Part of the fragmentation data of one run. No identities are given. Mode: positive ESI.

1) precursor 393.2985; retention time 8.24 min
    376.2723 [100]
    302.2090 [19]
    292.2252 [14]
    209.1684 [8]

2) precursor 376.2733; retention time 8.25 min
    376.2725 [100]
    292.2256 [18]
    302.2085 [15]
    209.1684 [14]
    275.2017 [9]
    218.1664 [7]
    125.1392 [3]
    210.1706 [2]
    191.1625 [2]
    358.2641 [1]
    343.2427 [1]

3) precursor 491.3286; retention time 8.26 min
    376.2725 [100]
    116.1431 [62]
    491.3262 [20]
    302.2093 [9]
    293.2105 [6]
    209.1685 [3]

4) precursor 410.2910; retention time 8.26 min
    410.2906 [100]
    238.1310 [31]
    302.2330 [25]
    408.2748 [14]
    378.2663 [14]
    228.1743 [12]
    270.2129 [7]
    392.2803 [5]
    120.1510 [3]

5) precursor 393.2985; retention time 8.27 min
    376.2730 [100]
    302.2091 [23]
    292.2263 [12]
    209.1692 [9]
    275.2025 [7]

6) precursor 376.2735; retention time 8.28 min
    376.2727 [100]
    292.2258 [19]
    302.2087 [16]
    209.1686 [15]
    275.2021 [9]
    293.2113 [8]
    218.1667 [8]
    303.2117 [3]
    125.1391 [3]
    210.1710 [2]
    191.1627 [2]
    358.2646 [1]
    343.2425 [1]

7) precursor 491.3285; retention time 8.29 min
    376.2729 [100]
    116.1431 [71]
    491.3273 [24]
    302.2088 [9]
    293.2115 [7]
    209.1690 [3]

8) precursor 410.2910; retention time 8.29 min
    410.2903 [100]
    238.1308 [33]
    302.2346 [19]
    378.2680 [12]
    408.2737 [10]
    228.1739 [7]
    392.2812 [5]
    253.1522 [5]
    161.1260 [3]

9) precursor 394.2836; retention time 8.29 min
    376.2732 [100]
    302.2091 [21]
    292.2251 [15]
    209.1690 [8]
    218.1675 [3]

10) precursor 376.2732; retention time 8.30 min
    376.2722 [100]
    292.2256 [19]
    209.1685 [16]
    302.2086 [15]
    275.2019 [9]
    218.1668 [8]
    126.1228 [3]
    191.1628 [2]
    343.2410 [1]

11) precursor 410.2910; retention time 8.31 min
    410.2899 [100]
    238.1309 [35]
    302.2338 [10]
    408.2744 [8]
    378.2657 [8]
    392.2813 [7]
    253.1506 [6]
    228.1739 [5]
    120.1516 [3]
    270.2135 [3]

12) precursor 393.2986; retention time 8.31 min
    376.2726 [100]
    302.2084 [21]
    292.2263 [16]
    209.1683 [10]

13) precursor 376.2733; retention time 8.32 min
    376.2712 [100]
    292.2250 [20]
    209.1677 [17]
    302.2080 [16]
    275.2016 [9]
    218.1662 [8]
    125.1388 [3]
    191.1617 [2]

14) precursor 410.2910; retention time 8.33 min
    410.2887 [100]
    238.1302 [34]
    302.2327 [12]
    408.2738 [8]
    378.2651 [7]
    253.1513 [6]
    395.2662 [4]
    228.1728 [4]
    161.1241 [3]
    177.1139 [2]

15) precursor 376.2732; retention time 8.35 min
    376.2721 [100]
    292.2257 [23]
    209.1682 [18]
    302.2084 [17]
    275.2014 [10]
    218.1657 [9]
    126.1227 [4]

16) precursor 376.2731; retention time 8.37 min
    376.2728 [100]
    292.2255 [18]
    302.2086 [15]
    209.1688 [14]
    218.1667 [9]

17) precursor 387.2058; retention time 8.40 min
    175.0649 [100]
    331.1487 [65]
    387.2047 [60]
    231.1127 [8]
    101.1397 [3]

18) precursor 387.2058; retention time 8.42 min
    175.0653 [100]
    331.1488 [76]
    387.2056 [52]
    231.1136 [7]
    275.0945 [7]
    101.1402 [4]
    193.0714 [3]

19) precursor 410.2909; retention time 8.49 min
    410.2903 [100]
    238.1308 [35]
    392.2814 [8]
    253.1506 [6]
    395.2685 [4]
    408.2746 [3]
    161.1252 [2]
    226.1341 [2]
    378.2657 [2]
    175.1363 [1]
    120.1509 [1]
    230.2251 [1]
    222.1393 [1]
    302.2341 [1]
    266.1569 [1]

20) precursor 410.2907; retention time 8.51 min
    410.2897 [100]
    238.1304 [34]
    239.1355 [9]
    392.2805 [7]
    253.1504 [6]
    395.2673 [4]
    408.2747 [2]
    226.1324 [2]
    161.1249 [2]
    378.2667 [2]
    175.1355 [1]
    120.1510 [1]
    230.2251 [1]
    266.1568 [1]
    222.1391 [1]
    302.2327 [1]

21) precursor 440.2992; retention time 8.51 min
    440.2987 [100]
    230.2249 [63]
    408.2744 [61]
    300.2183 [32]
    188.1894 [28]
    376.2519 [22]
    332.2408 [19]
    226.1590 [16]
    260.2300 [15]
    120.1515 [6]
    179.1307 [4]

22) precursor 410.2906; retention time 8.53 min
    410.2903 [100]
    238.1308 [31]
    239.1360 [8]
    392.2817 [7]
    253.1509 [5]
    395.2681 [4]
    408.2741 [2]
    378.2672 [2]
    161.1249 [2]
    226.1332 [1]
    175.1358 [1]
    120.1510 [1]
    230.2251 [1]
    266.1567 [1]
    350.2397 [1]

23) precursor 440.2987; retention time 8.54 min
    440.2982 [100]
    408.2747 [70]
    230.2255 [66]
    300.2180 [41]
    188.1892 [34]
    376.2518 [17]
    226.1589 [16]
    260.2303 [16]
    332.2404 [16]
    268.1978 [14]
    120.1510 [6]
    198.1710 [4]
    179.1291 [4]
    144.1420 [4]
    106.1420 [3]

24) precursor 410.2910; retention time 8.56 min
    410.2901 [100]
    238.1306 [31]
    239.1358 [9]
    392.2814 [7]
    253.1509 [5]
    395.2683 [4]
    408.2748 [2]
    161.1250 [2]
    378.2660 [2]
    226.1331 [1]
    175.1359 [1]
    120.1513 [1]
    222.1388 [1]
    230.2253 [1]
    266.1570 [1]
    248.2323 [1]

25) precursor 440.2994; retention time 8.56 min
    440.2982 [100]
    230.2250 [67]
    408.2748 [67]
    300.2184 [39]
    188.1888 [29]
    376.2517 [23]
    332.2398 [22]
    226.1586 [20]
    260.2307 [16]
    256.1998 [16]
    120.1513 [7]
    147.1154 [5]
    186.1382 [5]
    160.1673 [3]

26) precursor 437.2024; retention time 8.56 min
    437.2004 [100]
    230.2252 [10]
    300.2192 [7]
    188.1889 [5]
    376.2493 [3]

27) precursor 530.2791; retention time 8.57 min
    116.1430 [100]
    119.1566 [68]
    415.2211 [8]
    135.1440 [7]
    133.1296 [7]
    263.1557 [4]
    196.1555 [1]
    397.2123 [1]

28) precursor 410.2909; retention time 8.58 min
    410.2899 [100]
    238.1306 [29]
    239.1357 [9]
    392.2809 [7]
    253.1505 [5]
    408.2745 [5]
    395.2681 [4]
    161.1248 [2]
    226.1332 [2]
    378.2658 [2]
    120.1512 [1]
    230.2252 [1]
    175.1363 [1]
    177.1147 [1]
    248.2311 [1]
    222.1391 [1]
    266.1564 [1]

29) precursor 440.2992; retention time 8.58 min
    440.2978 [100]
    230.2255 [65]
    408.2740 [64]
    300.2181 [40]
    188.1880 [30]
    376.2517 [19]
    332.2401 [17]
    226.1582 [15]
    120.1517 [7]
    135.1198 [5]
    146.1560 [5]
    179.1298 [4]

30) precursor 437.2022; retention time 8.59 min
    437.2001 [100]
    230.2260 [23]
    300.2188 [12]
    135.1194 [10]
    376.2546 [6]
    258.1776 [4]

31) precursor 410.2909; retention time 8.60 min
    410.2903 [100]
    238.1310 [28]
    408.2745 [13]
    239.1362 [8]
    392.2816 [7]
    230.2253 [5]
    253.1507 [5]
    161.1251 [4]
    395.2684 [4]
    120.1515 [3]
    378.2669 [3]
    302.2338 [2]
    177.1147 [2]
    226.1337 [2]
    228.1740 [1]
    175.1363 [1]
    232.2396 [1]
    189.1966 [1]

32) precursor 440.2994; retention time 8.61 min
    440.2986 [100]
    230.2254 [75]
    408.2751 [70]
    300.2188 [36]
    188.1885 [30]
    332.2393 [23]
    376.2516 [21]
    256.1996 [17]
    260.2294 [16]
    226.1591 [16]
    120.1519 [9]
    179.1299 [6]
    106.1430 [6]
    144.1412 [5]

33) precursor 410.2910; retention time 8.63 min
    410.2902 [100]
    238.1308 [23]
    408.2743 [15]
    230.2252 [14]
    302.2333 [14]
    378.2666 [8]
    228.1738 [8]
    239.1359 [7]
    392.2809 [6]
    270.2124 [5]
    161.1250 [4]
    260.1932 [4]
    120.1514 [4]
    253.1505 [4]
    231.2294 [4]
    395.2681 [3]
    177.1149 [2]
    232.2399 [2]

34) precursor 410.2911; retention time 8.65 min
    410.2904 [100]
    302.2334 [28]
    230.2251 [26]
    228.1736 [15]
    238.1307 [15]
    378.2667 [15]
    408.2744 [12]
    270.2123 [9]
    260.1935 [8]
    303.2367 [5]
    231.2287 [5]
    239.1357 [4]
    392.2810 [4]
    161.1248 [4]
    120.1514 [4]
    200.1858 [4]
    361.2425 [3]
    232.2398 [3]

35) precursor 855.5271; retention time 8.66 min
    410.2903 [100]
    408.2753 [24]
    230.2255 [17]
    302.2338 [12]
    378.2675 [8]
    161.1260 [2]
    270.2133 [2]
    361.2425 [1]

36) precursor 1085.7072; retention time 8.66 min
    410.2907 [100]
    408.2748 [19]
    230.2259 [11]
    1085.7042 [7]
    302.2335 [7]
    378.2676 [5]

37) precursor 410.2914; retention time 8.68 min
    410.2908 [100]
    302.2337 [41]
    230.2254 [36]
    228.1741 [23]
    378.2670 [22]
    270.2127 [13]
    408.2748 [13]
    260.1939 [11]
    238.1310 [10]
    303.2368 [8]
    231.2291 [7]
    379.2702 [6]
    200.1859 [5]
    361.2432 [5]
    232.2404 [5]
    190.2042 [5]
    229.1777 [4]
    120.1515 [4]

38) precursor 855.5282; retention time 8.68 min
    410.2904 [100]
    408.2754 [29]
    230.2255 [22]
    302.2340 [17]
    378.2675 [12]
    161.1246 [2]
    270.2128 [2]
    361.2430 [1]

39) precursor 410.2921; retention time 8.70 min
    410.2902 [100]
    302.2333 [53]
    230.2251 [47]
    378.2664 [29]
    228.1737 [28]
    270.2123 [17]
    260.1935 [15]
    408.2740 [11]
    303.2365 [11]
    231.2285 [8]
    379.2696 [7]
    200.1857 [7]
    361.2424 [7]
    190.2038 [6]
    232.2401 [6]
    238.1308 [5]
    229.1775 [5]
    286.2412 [5]

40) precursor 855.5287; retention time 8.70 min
    410.2897 [100]
    230.2251 [27]
    411.2926 [25]
    408.2743 [24]
    302.2333 [21]
    378.2668 [14]
    270.2126 [3]
    161.1250 [2]
    361.2415 [1]
    391.2503 [1]

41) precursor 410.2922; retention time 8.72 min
    410.2901 [100]
    302.2331 [60]
    230.2249 [54]
    378.2661 [34]
    228.1735 [34]
    270.2121 [20]
    260.1932 [17]
    303.2363 [12]
    231.2282 [9]
    379.2693 [9]
    200.1853 [8]
    361.2419 [8]
    408.2737 [7]
    190.2038 [7]
    232.2398 [7]
    229.1772 [6]
    286.2407 [5]
    336.2244 [5]

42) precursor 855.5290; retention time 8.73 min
    410.2896 [100]
    230.2250 [30]
    302.2335 [25]
    411.2925 [24]
    408.2747 [16]
    378.2665 [16]
    270.2119 [3]
    361.2408 [2]
    161.1242 [1]

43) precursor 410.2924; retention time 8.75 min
    410.2906 [100]
    302.2333 [61]
    230.2251 [54]
    378.2665 [34]
    228.1737 [33]
    270.2125 [20]
    260.1935 [17]
    303.2365 [12]
    231.2285 [9]
    379.2700 [9]
    200.1856 [8]
    361.2423 [8]
    232.2403 [7]
    190.2039 [7]
    229.1775 [6]
    408.2742 [6]
    286.2410 [5]
    336.2247 [5]

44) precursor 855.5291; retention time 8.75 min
    410.2899 [100]
    230.2254 [29]
    302.2335 [24]
    378.2668 [16]
    408.2754 [12]
    270.2128 [3]
    361.2417 [1]

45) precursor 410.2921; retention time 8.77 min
    410.2910 [100]
    302.2338 [63]
    230.2254 [55]
    378.2669 [35]
    228.1740 [34]
    270.2127 [21]
    260.1938 [18]
    303.2367 [12]
    231.2287 [9]
    379.2701 [9]
    200.1859 [8]
    361.2429 [8]
    232.2403 [7]
    190.2041 [7]
    229.1779 [6]
    286.2413 [5]
    408.2745 [5]
    336.2250 [5]

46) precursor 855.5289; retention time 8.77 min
    410.2902 [100]
    230.2254 [31]
    302.2335 [26]
    378.2677 [16]
    408.2749 [11]
    270.2123 [3]
    361.2425 [2]

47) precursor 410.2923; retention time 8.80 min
    410.2910 [100]
    302.2336 [62]
    230.2254 [54]
    378.2670 [34]
    228.1740 [34]
    270.2126 [21]
    260.1938 [18]
    303.2370 [12]
    231.2286 [9]
    379.2700 [9]
    200.1857 [8]
    361.2430 [8]
    232.2404 [8]
    190.2043 [7]
    229.1777 [6]
    286.2413 [5]
    336.2249 [5]
    242.2227 [4]

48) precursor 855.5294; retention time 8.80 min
    410.2901 [100]
    230.2255 [30]
    302.2339 [25]
    378.2679 [16]
    408.2750 [10]
    270.2130 [3]
    361.2421 [2]

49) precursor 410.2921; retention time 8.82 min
    410.2910 [100]
    302.2338 [60]
    230.2254 [52]
    378.2671 [33]
    228.1741 [32]
    270.2126 [19]
    260.1938 [17]
    303.2369 [12]
    231.2287 [8]
    379.2703 [8]
    200.1859 [8]
    361.2430 [7]
    232.2405 [7]
    190.2042 [6]
    229.1778 [6]
    286.2415 [5]
    336.2250 [5]
    242.2230 [4]

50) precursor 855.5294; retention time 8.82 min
    410.2906 [100]
    230.2256 [31]
    302.2340 [27]
    378.2676 [18]
    408.2758 [9]
    270.2128 [3]
    361.2420 [2]

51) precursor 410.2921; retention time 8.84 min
    410.2909 [100]
    302.2336 [61]
    230.2253 [52]
    228.1739 [34]
    378.2668 [32]
    270.2126 [20]
    260.1937 [17]
    303.2368 [12]
    231.2287 [9]
    200.1858 [8]
    379.2699 [8]
    361.2425 [7]
    232.2404 [7]
    190.2043 [7]
    229.1776 [6]
    286.2414 [5]
    336.2248 [5]
    242.2229 [4]

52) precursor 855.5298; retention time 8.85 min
    410.2904 [100]
    230.2253 [30]
    302.2338 [24]
    378.2678 [16]
    408.2754 [8]
    270.2132 [3]
    361.2422 [2]

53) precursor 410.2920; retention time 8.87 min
    410.2902 [100]
    302.2332 [60]
    230.2249 [52]
    228.1735 [33]
    378.2662 [32]
    270.2121 [19]
    260.1931 [17]
    303.2363 [12]
    231.2283 [8]
    379.2693 [8]
    200.1854 [8]
    361.2422 [7]
    232.2399 [7]
    190.2038 [7]
    229.1772 [6]
    286.2407 [5]
    336.2244 [5]
    242.2224 [4]

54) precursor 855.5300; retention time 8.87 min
    410.2898 [100]
    230.2249 [30]
    302.2331 [26]
    378.2664 [17]
    408.2749 [7]
    270.2124 [3]
    361.2421 [2]

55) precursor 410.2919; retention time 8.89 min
    410.2906 [100]
    302.2333 [57]
    230.2252 [49]
    228.1736 [32]
    378.2666 [31]
    270.2123 [19]
    260.1935 [16]
    303.2365 [11]
    231.2285 [8]
    379.2699 [8]
    200.1855 [8]
    361.2424 [7]
    232.2402 [7]
    190.2039 [6]
    229.1773 [6]
    286.2411 [5]
    336.2247 [4]
    242.2226 [4]

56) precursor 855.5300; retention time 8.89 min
    410.2901 [100]
    230.2254 [31]
    302.2338 [26]
    378.2670 [17]
    408.2751 [5]
    270.2125 [3]

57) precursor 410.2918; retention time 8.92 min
    410.2906 [100]
    302.2334 [56]
    230.2252 [47]
    228.1737 [32]
    378.2666 [30]
    270.2123 [19]
    260.1935 [16]
    303.2366 [11]
    231.2284 [8]
    200.1857 [8]
    379.2697 [7]
    361.2422 [7]
    232.2403 [7]
    190.2040 [6]
    229.1776 [6]
    286.2413 [5]
    336.2247 [4]
    242.2228 [4]

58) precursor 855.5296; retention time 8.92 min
    410.2898 [100]
    230.2253 [30]
    302.2333 [27]
    378.2667 [17]
    408.2747 [3]
    270.2118 [3]
    361.2422 [2]

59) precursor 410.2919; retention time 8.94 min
    410.2900 [100]
    302.2332 [55]
    230.2250 [47]
    228.1736 [31]
    378.2664 [29]
    270.2122 [18]
    260.1933 [16]
    303.2366 [11]
    231.2284 [7]
    200.1856 [7]
    379.2695 [7]
    361.2421 [7]
    232.2401 [6]
    190.2041 [6]
    229.1774 [6]
    286.2409 [5]
    336.2243 [5]
    242.2224 [4]

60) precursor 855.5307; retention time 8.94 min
    410.2897 [100]
    230.2252 [29]
    302.2333 [26]
    378.2663 [16]
    270.2118 [3]
    361.2418 [2]

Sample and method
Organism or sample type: Streptomyces sp.
Medium: SM10
Time: 12 days
Strain: SCSIO 001680 (strain 63)
Material: culture supernatant and cell pellet extract
Method: positive mode LC-MS/MS
Study: Streptomyces sp. SCSIO 001680 associated with nudibranch
Keywords: streptomyces metablom
Repository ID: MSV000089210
